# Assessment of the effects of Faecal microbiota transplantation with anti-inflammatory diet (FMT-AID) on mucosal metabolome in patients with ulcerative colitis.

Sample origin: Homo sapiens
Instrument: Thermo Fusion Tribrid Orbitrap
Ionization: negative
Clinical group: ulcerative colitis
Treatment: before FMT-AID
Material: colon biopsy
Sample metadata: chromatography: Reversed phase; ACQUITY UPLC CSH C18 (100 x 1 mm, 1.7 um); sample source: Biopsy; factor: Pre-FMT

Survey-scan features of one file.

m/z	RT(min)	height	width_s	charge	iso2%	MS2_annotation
287.0886	4.57	1.5e5	9	1	-
160.9354	4.63	3.5e5	158	-	-
112.9855	4.66	1.0e6	20	-	-
281.0781	4.69	7.1e5	18	1	-	C12H13N2O6-
235.9262	4.69	4.3e5	171	-	-
595.1424	4.69	1.5e5	12	1	-
117.9285	4.69	1.4e5	547	-	-
91.0035	4.72	5.2e6	7	-	-
91.0035	4.78	5.4e6	14	-	-
572.1150	4.84	3.9e5	32	1	4	C19H23N7O12P-
388.0652	4.84	3.3e5	265	-	-	C11H19NO12P-
263.0093	4.84	1.5e5	195	1	-
218.1034	4.96	1.3e6	9	1	-
91.0035	5.02	5.3e6	7	-	-
206.0459	5.02	7.9e5	7	-	-
91.0035	5.13	5.4e6	16	-	-
415.2313	5.16	2.1e5	9	1	-	C17H31N6O6-
112.9855	5.19	1.1e6	12	-	-
588.1101	5.25	1.3e5	75	-	-
91.0035	5.28	5.3e6	7	-	-
382.1006	5.28	1.7e6	14	1	2	S-N6-succinyladenosine, C14H17N5O8 [M-H]-
117.0555	5.28	8.5e5	12	1	-
450.0881	5.28	1.8e5	14	1	-	C15H17N5NaO10-
89.0243	5.31	1.6e6	16	-	-
116.9284	5.31	1.1e6	12	-	-
145.0505	5.34	8.2e5	9	1	-
271.0702	5.40	2.6e5	9	1	-	C12H12N2NaO4-
203.0825	5.40	2.5e5	9	1	-	C11H11N2O2-
129.0556	5.40	1.8e5	456	1	-
91.0035	5.49	5.6e6	16	-	-
186.0560	5.49	2.3e5	9	1	-	C11H8NO2-
245.1297	5.49	1.9e5	9	1	-
89.0242	5.52	1.6e6	12	-	-	C3H5O3-
116.9284	5.55	1.1e6	11	-	-
91.0035	5.58	5.3e6	7	-	-
89.0243	5.58	1.5e6	11	-	-	C3H5O3-
392.1200	5.58	4.6e5	64	1	-	C15H22NO11-
91.0035	5.64	5.5e6	7	-	-
190.0541	5.64	7.4e5	12	1	4
91.0035	5.73	5.5e6	12	-	-
181.0506	5.73	2.5e5	18	1	-
161.0818	5.73	1.6e5	11	1	-
190.0510	5.79	2.2e6	16	1	1	C10H8NO3-
253.0467	5.82	4.3e5	16	1	-	C10H9N2O6-
204.0302	5.82	2.7e5	11	1	-	C10H6NO4-
160.0403	5.85	2.1e5	11	-	-
91.0035	5.88	5.6e6	7	-	-
112.9855	5.90	1.1e6	9	-	-
91.0035	5.93	5.6e6	16	-	-
138.0559	5.99	1.3e5	11	-	-
89.0243	6.08	1.6e6	37	-	-
242.9436	6.14	2.3e5	254	-	-
146.9658	6.17	1.5e5	144	-	-
112.9855	6.20	1.2e6	30	-	-
166.9985	6.20	1.3e5	83	-	-	C7H3O5-
169.0142	6.23	1.4e5	59	1	-
100.9334	6.26	4.3e5	172	-	-
91.0035	6.29	5.7e6	12	-	-
174.9560	6.32	1.1e6	194	-	-
116.9284	6.35	1.1e6	11	-	-
221.9469	6.35	1.9e5	231	1	-
434.1306	6.35	1.5e5	53	1	-	C17H24NO12-
91.0035	6.41	5.1e6	7	-	-
89.0243	6.41	1.4e6	7	-	-
116.9284	6.41	9.1e5	11	-	-
91.0035	6.47	5.1e6	11	-	-
91.0035	6.53	5.1e6	7	-	-
91.0035	6.56	4.9e6	7	-	-
91.0035	6.64	5.2e6	18	-	-
210.0408	6.70	8.6e5	76	-	-	C9H8NO5-
338.9684	6.70	1.9e5	62	1	-
262.0335	6.73	7.6e5	67	-	-
159.0662	6.76	5.5e5	11	1	-
279.0236	6.79	3.7e5	32	1	-
112.9855	6.82	8.9e5	7	-	-
91.0035	6.85	5.4e6	9	-	-
224.0565	6.91	7.2e5	85	-	-	C10H10NO5-
150.0559	6.91	5.2e5	64	1	-	C8H8NO2-
242.0671	6.91	1.8e5	65	-	-	C10H12NO6-
148.0403	6.91	1.6e5	74	1	-
389.0993	6.91	1.4e5	46	1	-	C18H17N2O8-
194.0459	6.94	1.8e7	64	1	1	C9H9NO4 [M-H]-
116.9285	6.94	8.3e5	9	-	-
91.0035	6.97	5.4e6	5	-	-
293.9713	7.00	2.1e5	62	-	-
324.0040	7.03	1.7e5	65	1	5
89.0243	7.06	1.4e6	14	-	-
411.0812	7.06	2.9e5	58	-	-	C18H16N2NaO8-
91.0035	7.11	5.4e6	30	-	-
165.0193	7.20	3.5e5	83	1	-
285.1709	7.20	2.2e5	11	1	-
131.0712	7.29	4.3e5	18	1	-
460.2416	7.29	1.3e5	9	1	-	C19H34N5O8-
116.9285	7.35	8.6e5	7	-	-
165.0556	7.53	8.5e5	11	1	-	C9H9O3-
211.0612	7.53	1.4e5	9	1	-	C10H11O5-
112.9855	7.56	1.0e6	16	-	-
329.1244	7.56	2.8e5	11	1	-	C15H21O8-
91.0035	7.59	5.2e6	9	-	-
91.0035	7.62	5.1e6	7	-	-
